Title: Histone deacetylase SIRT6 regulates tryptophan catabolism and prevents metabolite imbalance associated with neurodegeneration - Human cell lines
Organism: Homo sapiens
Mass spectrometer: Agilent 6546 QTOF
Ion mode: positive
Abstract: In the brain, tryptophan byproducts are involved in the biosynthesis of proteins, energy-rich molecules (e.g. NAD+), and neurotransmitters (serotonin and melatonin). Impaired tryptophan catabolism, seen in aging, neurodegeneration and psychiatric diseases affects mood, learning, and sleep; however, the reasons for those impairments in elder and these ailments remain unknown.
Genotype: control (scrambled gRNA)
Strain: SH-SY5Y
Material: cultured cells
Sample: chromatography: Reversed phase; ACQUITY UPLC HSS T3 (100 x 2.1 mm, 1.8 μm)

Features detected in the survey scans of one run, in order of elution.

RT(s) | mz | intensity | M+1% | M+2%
621 | 296.147 | 8.2e4 | - | -
621 | 193.120 | 3.2e4 | - | -
621 | 528.236 | 2.8e4 | - | -
622 | 255.084 | 1.2e5 | - | -
622 | 383.251 | 9.2e4 | - | -
622 | 226.180 | 8.1e4 | - | -
622 | 289.248 | 4.5e4 | - | -
622 | 250.128 | 4.3e4 | - | -
622 | 282.146 | 4.0e4 | 25 | -
622 | 173.079 | 3.0e4 | - | -
622 | 500.184 | 3.0e4 | - | -
623 | 277.077 | 4.1e4 | - | -
623 | 200.237 | 2.1e4 | - | -
625 | 202.216 | 9.6e4 | - | -
625 | 316.248 | 8.3e4 | - | -
625 | 471.183 | 3.4e4 | - | -
628 | 287.269 | 4.7e4 | - | -
631 | 164.107 | 4.7e4 | - | -
631 | 917.402 | 2.2e4 | 29 | -
633 | 687.214 | 1.5e5 | 39 | 16
633 | 190.126 | 2.4e4 | - | -
635 | 285.130 | 9.6e4 | - | -
636 | 253.085 | 3.1e4 | - | -
636 | 251.161 | 1.9e4 | - | -
637 | 200.164 | 1.3e5 | - | -
637 | 185.165 | 5.1e4 | - | -
637 | 916.398 | 3.0e4 | 122 | -
637 | 222.146 | 2.5e4 | - | -
638 | 213.146 | 7.0e4 | - | -
638 | 173.164 | 5.0e4 | - | -
640 | 327.214 | 1.9e4 | - | -
641 | 395.615 | 4.2e4 | - | -
642 | 506.171 | 6.1e4 | - | -
642 | 484.189 | 4.6e4 | - | -
642 | 235.130 | 3.9e4 | - | -
642 | 396.117 | 3.6e4 | - | -
642 | 299.305 | 1.7e4 | - | -
644 | 302.115 | 8.6e4 | - | -
644 | 274.084 | 7.4e4 | - | -
644 | 257.172 | 3.1e4 | - | -
